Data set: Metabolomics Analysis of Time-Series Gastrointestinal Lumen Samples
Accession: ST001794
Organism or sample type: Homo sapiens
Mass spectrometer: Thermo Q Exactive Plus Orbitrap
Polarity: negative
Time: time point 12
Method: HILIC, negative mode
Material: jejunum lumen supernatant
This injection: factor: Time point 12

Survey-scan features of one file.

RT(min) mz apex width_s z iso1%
1.50 79.9557 6.9e5 2 - -
1.51 260.0222 1.3e7 2 1 9
1.51 228.0085 3.3e6 2 2 18
1.51 499.3080 1.2e6 2 1 27
1.52 377.0684 4.9e6 2 - -
1.52 551.3027 2.5e6 2 1 34
1.52 413.1623 2.4e6 2 - -
1.52 515.3027 1.4e6 2 - -
1.52 331.1286 7.7e5 4 1 20
1.52 329.1128 7.4e5 2 - -
1.52 300.1387 7.1e5 2 2 43
1.53 231.9304 9.0e5 11 - -
1.53 297.1232 8.9e5 1 1 18
1.53 255.1127 8.8e5 2 1 15
1.55 61.9868 6.7e5 3 - -
1.56 115.9190 8.1e5 2 - -
1.58 115.9190 1.0e6 6 - -
1.61 100.9319 2.1e6 14 - -
1.61 261.0063 9.3e5 5 1 9
1.61 144.9218 6.4e5 5 - -
1.62 179.0559 1.9e6 2 1 8
1.66 129.0176 2.2e6 1 - -
1.67 258.9906 1.7e7 6 1 9
1.67 244.0035 1.1e6 10 2 19
1.68 130.0209 6.7e5 1 - -
1.70 85.0278 7.6e6 1 1 4
1.70 252.0083 7.4e5 5 1 4
1.71 129.0176 3.0e7 3 1 6
1.71 85.0278 7.5e6 4 - -
1.72 115.0020 1.2e6 1 - -
1.72 230.0115 2.8e7 3 1 8
1.72 251.0113 1.0e7 5 2 21
1.72 503.0305 1.0e6 4 1 23
1.75 129.0176 2.9e7 2 - -
1.75 115.0020 6.6e6 2 - -
1.75 71.0122 1.2e6 2 - -
1.75 91.0020 8.5e5 1 - -
1.76 85.0278 8.6e6 2 1 5
1.77 129.0176 3.3e7 2 1 6
1.77 91.0020 9.7e5 51 - -
1.78 85.0279 8.3e6 2 - -
1.79 115.0020 7.0e6 2 - -
1.80 71.0122 1.3e6 7 - -
1.80 115.0020 7.1e6 2 1 5
1.80 228.0085 1.3e6 6 1 4
1.81 377.0685 1.7e6 5 1 19
1.85 260.0223 2.3e6 5 1 10
1.85 115.9190 7.1e5 4 - -
1.92 103.0384 9.8e6 3 1 5
1.94 273.0064 6.6e6 6 1 11
2.01 219.0497 2.7e6 8 1 9
2.01 209.0209 8.3e5 8 - -
2.04 209.0666 9.7e5 3 1 9
2.08 115.9190 9.7e5 20 - -
2.08 100.9320 2.2e6 22 - -
2.08 227.9960 1.2e6 5 1 9
2.08 179.0335 9.0e5 12 - -
2.12 171.0283 9.0e5 4 1 8
2.18 61.9868 1.2e6 2 - -
2.19 61.9868 3.1e6 1 - -
2.20 61.9868 9.1e6 1 - -
2.21 432.3102 2.4e6 6 1 28
2.22 251.0114 3.7e6 7 2 23
2.22 495.3060 1.7e6 4 1 30
2.25 61.9867 1.7e7 2 - -
2.27 61.9867 1.7e7 4 1 0
2.28 243.8982 7.3e5 7 - -
2.30 146.9643 6.4e5 8 - -
2.31 225.0616 1.1e7 5 1 9
2.32 258.0193 1.1e6 14 - -
2.34 100.9320 2.0e6 10 1 0
2.34 115.9190 8.0e5 8 - -
2.38 115.9190 1.0e6 2 - -
2.38 377.0686 7.4e5 5 1 20
2.40 219.0497 1.4e6 4 1 9
2.40 100.9320 2.0e6 2 - -
2.46 115.9190 9.9e5 5 - -
2.51 161.0439 2.7e6 3 1 7
2.53 432.3102 2.6e6 6 1 28
2.53 100.9320 2.2e6 18 - -
2.54 199.0598 3.0e6 4 1 10
2.64 219.0497 2.6e6 5 1 9
2.64 209.0209 6.9e5 5 1 8
2.67 91.0020 9.0e5 11 - -
2.76 115.9191 1.1e6 18 - -
2.81 115.9191 1.1e6 4 - -
2.87 115.9191 1.2e6 4 - -
2.90 131.0333 1.4e6 2 1 6
2.90 144.9218 7.2e5 3 - -
2.90 100.9320 2.9e6 8 - -
2.90 113.0228 1.2e6 3 1 6
2.92 131.0334 1.6e6 2 1 6
2.93 191.0718 7.1e6 4 1 7
2.93 190.0755 1.8e6 4 1 4
2.94 258.0193 8.8e6 4 2 22
2.94 100.9320 3.1e6 3 - -
2.94 251.0115 8.9e5 4 2 22
2.95 515.3030 3.8e6 5 1 29
2.95 116.9269 1.1e6 6 - -
2.95 91.0021 8.9e5 15 - -
2.96 231.9305 1.4e6 21 - -
2.96 115.9191 9.2e5 2 - -
2.97 61.9868 1.5e6 9 - -
2.97 144.9218 7.5e5 5 - -
2.97 568.2932 6.5e5 12 1 32
3.01 115.9191 1.1e6 3 - -
3.01 124.0387 7.7e5 2 - -
3.03 115.9191 1.3e6 4 - -
3.03 124.0388 1.2e6 1 1 7
3.05 124.0388 1.1e6 2 - -
3.06 100.9320 2.4e6 2 - -
3.09 115.9191 1.2e6 2 - -
3.10 100.9320 2.3e6 4 - -
3.12 178.0494 6.3e6 7 1 10
3.13 91.0021 8.2e5 1 - -
3.16 115.9191 1.2e6 3 - -
3.17 100.9320 2.1e6 6 - -
3.21 115.9191 1.2e6 5 - -
3.26 115.9191 1.0e6 1 - -
3.27 100.9320 2.1e6 2 - -
3.28 144.9218 6.6e5 4 - -
3.28 115.9191 1.2e6 4 - -
3.32 100.9320 2.1e6 3 - -
3.35 165.0402 6.4e5 10 - -
3.37 196.0462 3.8e6 7 1 7
3.39 145.0126 6.7e5 5 1 6
3.42 115.9191 1.0e6 6 - -
3.44 100.9320 2.1e6 5 - -
3.44 115.9191 1.2e6 3 - -
3.47 100.9320 2.1e6 2 - -
3.47 144.9218 6.4e5 9 - -
3.49 115.9191 1.2e6 5 - -
3.50 91.0021 7.5e5 2 - -
3.52 309.0816 8.4e5 6 1 14
3.54 323.0971 1.3e6 6 1 12
3.57 115.9191 1.1e6 5 - -
3.62 515.3029 8.6e5 13 1 29
3.62 253.0918 4.1e6 6 1 10
3.62 243.0629 7.7e5 6 1 8
3.64 100.9320 2.2e6 9 - -
3.65 100.9320 2.3e6 8 - -
3.65 115.9191 8.6e5 1 - -
3.67 115.9191 1.0e6 6 - -
3.78 115.9191 8.5e5 2 - -
3.79 100.9320 2.0e6 1 - -
3.79 91.0021 8.8e5 43 - -
3.81 100.9320 1.6e6 1 - -
3.81 115.9191 9.6e5 1 - -
3.81 446.2895 1.1e7 20 1 29
3.82 100.9320 1.9e6 3 - -
3.83 115.9191 7.8e5 1 - -
3.85 115.9191 9.7e5 1 - -
3.91 115.9191 1.1e6 3 - -
3.92 100.9320 2.0e6 4 - -
3.93 225.0868 7.2e5 6 1 12
4.00 115.9191 1.4e6 7 - -
4.02 144.9218 6.7e5 7 - -
4.03 100.9320 2.3e6 7 - -
4.05 115.9191 1.3e6 1 1 0
4.06 117.0177 1.3e6 1 - -
4.07 144.9218 6.8e5 1 - -
4.07 117.0177 1.9e6 1 - -
4.11 117.0177 3.3e6 4 1 5
4.11 100.9320 2.4e6 5 - -
4.11 144.9219 7.0e5 4 - -
4.12 115.9191 1.3e6 4 - -
4.13 238.0822 9.5e5 10 1 10
4.16 100.9320 2.3e6 1 - -
4.17 115.9191 1.2e6 1 - -
4.17 144.9218 6.8e5 4 - -
4.18 115.9191 1.2e6 3 - -
4.19 100.9320 2.2e6 3 - -
4.22 115.9191 1.3e6 5 - -
4.23 91.0021 7.8e5 1 - -
4.23 100.9320 2.0e6 1 - -
4.28 91.0021 8.4e5 5 - -
4.31 100.9320 1.9e6 8 - -
4.33 115.9191 1.0e6 2 - -
4.34 115.9191 8.8e5 6 - -
4.36 91.0021 8.8e5 2 - -
4.36 482.2928 6.6e6 9 1 30
4.46 115.9191 7.9e5 2 - -
4.47 100.9320 1.6e6 5 - -
4.49 91.0021 9.5e5 17 - -
4.49 115.9191 6.7e5 3 - -
4.50 196.0543 9.1e5 5 1 8
4.50 391.1108 7.3e5 3 1 14
4.51 195.0509 1.2e7 5 - -
4.52 80.9152 1.2e6 1 - -
4.53 448.3052 8.6e6 10 1 28
4.53 78.9173 3.7e6 1 - -
4.54 274.9776 9.6e5 4 1 7
4.55 528.2312 1.4e6 4 1 28
4.56 80.9152 9.2e6 1 - -
4.56 78.9173 9.9e6 3 - -
4.57 80.9152 1.1e7 4 - -
4.59 78.9173 9.4e6 3 - -
4.60 224.7616 8.2e5 8 - -
4.60 222.7635 1.1e6 8 - -
4.63 482.2928 7.7e6 3 1 29
